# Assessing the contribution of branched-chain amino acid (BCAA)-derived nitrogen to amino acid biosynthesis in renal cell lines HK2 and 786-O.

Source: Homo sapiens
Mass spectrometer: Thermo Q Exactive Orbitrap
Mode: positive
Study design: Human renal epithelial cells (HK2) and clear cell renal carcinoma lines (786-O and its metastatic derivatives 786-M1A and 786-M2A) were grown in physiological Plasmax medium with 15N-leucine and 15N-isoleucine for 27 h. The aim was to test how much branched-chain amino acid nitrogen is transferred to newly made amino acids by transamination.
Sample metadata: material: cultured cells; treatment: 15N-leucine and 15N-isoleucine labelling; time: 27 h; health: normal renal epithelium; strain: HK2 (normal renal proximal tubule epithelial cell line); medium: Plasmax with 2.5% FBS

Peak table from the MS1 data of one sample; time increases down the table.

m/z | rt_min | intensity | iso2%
258.091 | 9.68 | 1.0e6 | -
135.101 | 9.68 | 7.3e5 | -
363.085 | 9.68 | 6.8e5 | -
257.993 | 9.68 | 3.0e5 | -
258.154 | 9.71 | 9.3e5 | -
110.027 | 9.71 | 6.7e5 | -
142.159 | 9.71 | 4.9e5 | -
365.145 | 9.71 | 4.5e5 | -
469.196 | 9.71 | 4.1e5 | -
336.086 | 9.73 | 1.0e6 | -
88.075 | 9.73 | 7.0e5 | -
124.998 | 9.75 | 4.5e5 | -
438.377 | 9.75 | 4.2e5 | -
482.403 | 9.75 | 4.2e5 | -
191.163 | 9.75 | 3.0e5 | -
132.051 | 9.77 | 2.1e5 | -
111.055 | 9.79 | 3.4e5 | -
130.086 | 9.79 | 2.7e5 | -
95.060 | 9.79 | 2.6e5 | -
424.361 | 9.79 | 2.2e5 | -
130.069 | 9.79 | 2.2e5 | -
132.119 | 9.81 | 1.0e6 | -
166.097 | 9.81 | 2.2e5 | -
98.984 | 9.83 | 7.2e5 | -
157.073 | 9.83 | 7.2e5 | -
81.044 | 9.83 | 1.7e5 | -
354.283 | 9.85 | 1.9e5 | -
380.336 | 9.85 | 1.7e5 | -
170.117 | 9.85 | 1.7e5 | -
121.062 | 9.85 | 1.5e5 | -
391.283 | 9.87 | 4.1e5 | -
234.917 | 9.87 | 2.9e5 | -
375.197 | 9.87 | 2.2e5 | -
202.179 | 9.87 | 1.8e5 | -
207.158 | 9.87 | 1.7e5 | -
156.056 | 9.89 | 2.7e5 | -
156.095 | 9.89 | 1.7e5 | -
239.148 | 9.89 | 1.6e5 | -
168.945 | 9.89 | 1.4e5 | -
376.268 | 9.89 | 1.4e5 | -
132.052 | 9.89 | 1.0e5 | -
132.089 | 9.92 | 4.4e5 | -
151.096 | 9.92 | 3.3e5 | -
394.351 | 9.92 | 3.2e5 | -
257.148 | 9.92 | 1.9e5 | -
350.325 | 9.92 | 1.7e5 | -
198.185 | 9.92 | 1.7e5 | -
247.226 | 9.92 | 1.4e5 | -
335.094 | 9.94 | 3.0e5 | -
405.198 | 9.94 | 2.0e5 | -
142.122 | 9.94 | 1.8e5 | -
138.066 | 9.94 | 1.2e5 | -
220.169 | 9.94 | 8.8e4 | -
309.202 | 9.96 | 2.7e5 | -
129.127 | 9.96 | 1.1e5 | -
101.107 | 9.96 | 1.0e5 | -
89.071 | 9.98 | 1.7e5 | -
116.107 | 9.98 | 1.5e5 | -
223.095 | 9.98 | 1.4e5 | -
141.091 | 9.98 | 1.3e5 | -
275.257 | 9.98 | 1.3e5 | -
160.180 | 9.98 | 1.3e5 | -
350.112 | 10.00 | 3.9e5 | -
130.043 | 10.00 | 1.8e5 | -
117.090 | 10.00 | 1.2e5 | -
614.482 | 10.00 | 1.2e5 | -
245.185 | 10.00 | 1.1e5 | -
98.984 | 10.02 | 7.1e5 | -
195.122 | 10.02 | 3.0e5 | -
263.073 | 10.02 | 2.7e5 | -
204.122 | 10.02 | 2.4e5 | -
222.169 | 10.02 | 1.9e5 | -
187.998 | 10.02 | 1.6e5 | -
462.145 | 10.02 | 1.4e5 | -
193.133 | 10.02 | 1.3e5 | -
111.068 | 10.02 | 9.1e4 | -
191.040 | 10.04 | 4.1e5 | -
99.055 | 10.04 | 2.4e5 | -
189.123 | 10.04 | 2.3e5 | -
115.094 | 10.04 | 2.0e5 | -
130.064 | 10.04 | 1.6e5 | -
336.309 | 10.04 | 1.5e5 | -
227.102 | 10.04 | 1.4e5 | -
199.180 | 10.04 | 1.3e5 | -
160.096 | 10.04 | 1.2e5 | -
147.081 | 10.06 | 4.4e5 | -
147.070 | 10.06 | 4.1e5 | -
130.044 | 10.06 | 3.2e5 | -
146.092 | 10.06 | 3.2e5 | -
367.163 | 10.06 | 2.2e5 | -
147.093 | 10.06 | 1.8e5 | -
107.070 | 10.06 | 1.5e5 | -
256.165 | 10.06 | 1.5e5 | -
89.059 | 10.06 | 1.3e5 | -
351.112 | 10.06 | 1.3e5 | -
151.047 | 10.08 | 6.3e5 | -
402.126 | 10.08 | 2.6e5 | -
132.096 | 10.08 | 2.4e5 | -
234.133 | 10.08 | 1.8e5 | -
128.143 | 10.08 | 1.2e5 | -
88.075 | 10.11 | 8.2e5 | -
132.093 | 10.11 | 6.3e5 | -
156.138 | 10.11 | 3.9e5 | -
152.031 | 10.11 | 3.1e5 | -
172.073 | 10.11 | 2.8e5 | -
380.145 | 10.11 | 2.2e5 | -
358.163 | 10.11 | 1.9e5 | -
128.106 | 10.11 | 1.4e5 | -
204.122 | 10.13 | 5.3e5 | -
117.067 | 10.13 | 4.1e5 | -
177.024 | 10.13 | 3.4e5 | -
126.136 | 10.13 | 2.3e5 | -
156.070 | 10.13 | 2.2e5 | -
185.032 | 10.13 | 1.8e5 | -
242.157 | 10.13 | 1.5e5 | -
540.445 | 10.13 | 1.2e5 | -
157.097 | 10.13 | 1.1e5 | -
165.113 | 10.15 | 1.4e5 | -
512.414 | 10.15 | 1.2e5 | -
172.132 | 10.15 | 1.1e5 | -
388.111 | 10.17 | 2.1e5 | -
317.192 | 10.17 | 1.5e5 | -
239.148 | 10.17 | 1.5e5 | -
116.034 | 10.17 | 1.4e5 | -
100.039 | 10.17 | 1.1e5 | -
134.057 | 10.17 | 1.1e5 | -
345.074 | 10.17 | 9.8e4 | -
217.069 | 10.17 | 9.5e4 | -
132.065 | 10.19 | 5.3e5 | -
132.101 | 10.19 | 3.2e5 | -
87.055 | 10.19 | 2.3e5 | -
212.127 | 10.19 | 1.4e5 | -
164.136 | 10.19 | 1.3e5 | -
220.177 | 10.19 | 1.2e5 | -
144.927 | 10.19 | 1.1e5 | -
203.222 | 10.19 | 1.1e5 | -
178.107 | 10.19 | 1.0e5 | -
156.097 | 10.19 | 9.8e4 | -
139.017 | 10.21 | 1.0e6 | -
251.069 | 10.21 | 4.8e5 | -
158.173 | 10.21 | 1.3e5 | -
306.245 | 10.21 | 1.2e5 | -
367.149 | 10.21 | 9.4e4 | -
215.023 | 10.21 | 9.2e4 | -
405.208 | 10.23 | 6.6e5 | -
132.036 | 10.23 | 1.7e5 | -
306.253 | 10.23 | 1.7e5 | -
212.080 | 10.23 | 1.3e5 | -
247.165 | 10.23 | 1.3e5 | -
158.096 | 10.23 | 1.2e5 | -
252.066 | 10.23 | 1.1e5 | -
236.148 | 10.23 | 8.9e4 | -
188.211 | 10.23 | 8.6e4 | -
468.388 | 10.25 | 1.7e5 | -
198.112 | 10.25 | 1.3e5 | -
385.316 | 10.25 | 1.2e5 | -
142.116 | 10.25 | 9.3e4 | -
143.039 | 10.25 | 9.1e4 | -
237.910 | 10.27 | 2.8e5 | -
310.234 | 10.27 | 2.5e5 | -
234.917 | 10.27 | 2.1e5 | -
168.945 | 10.27 | 1.4e5 | -
202.921 | 10.27 | 1.4e5 | -
237.195 | 10.27 | 1.2e5 | -
254.993 | 10.27 | 1.1e5 | -
155.117 | 10.27 | 1.1e5 | -
251.174 | 10.29 | 1.6e5 | -
416.054 | 10.29 | 1.4e5 | -
274.909 | 10.29 | 1.4e5 | -
103.086 | 10.29 | 1.3e5 | -
228.268 | 10.29 | 1.2e5 | -
183.101 | 10.29 | 1.1e5 | -
365.203 | 10.29 | 1.0e5 | -
157.028 | 10.29 | 9.1e4 | -
364.341 | 10.29 | 8.9e4 | -
114.055 | 10.29 | 8.7e4 | -
128.953 | 10.32 | 1.0e6 | -
240.141 | 10.32 | 5.2e5 | -
262.143 | 10.32 | 1.4e5 | -
109.101 | 10.32 | 1.1e5 | -
376.268 | 10.32 | 9.9e4 | -
344.227 | 10.32 | 9.4e4 | -
173.091 | 10.32 | 9.2e4 | -
235.168 | 10.32 | 9.1e4 | -
254.173 | 10.32 | 8.7e4 | -
139.086 | 10.32 | 8.6e4 | -
162.112 | 10.34 | 8.4e5 | -
105.067 | 10.34 | 7.3e5 | -
88.075 | 10.34 | 6.8e5 | -
98.984 | 10.34 | 6.6e5 | -
146.165 | 10.34 | 5.7e5 | -
288.224 | 10.34 | 4.6e5 | -
180.044 | 10.34 | 3.1e5 | -
128.070 | 10.34 | 3.1e5 | -
220.181 | 10.34 | 2.1e5 | -
335.156 | 10.34 | 1.7e5 | -
418.051 | 10.34 | 1.7e5 | -
452.393 | 10.34 | 1.6e5 | -
408.367 | 10.34 | 1.6e5 | -
236.112 | 10.34 | 1.5e5 | -
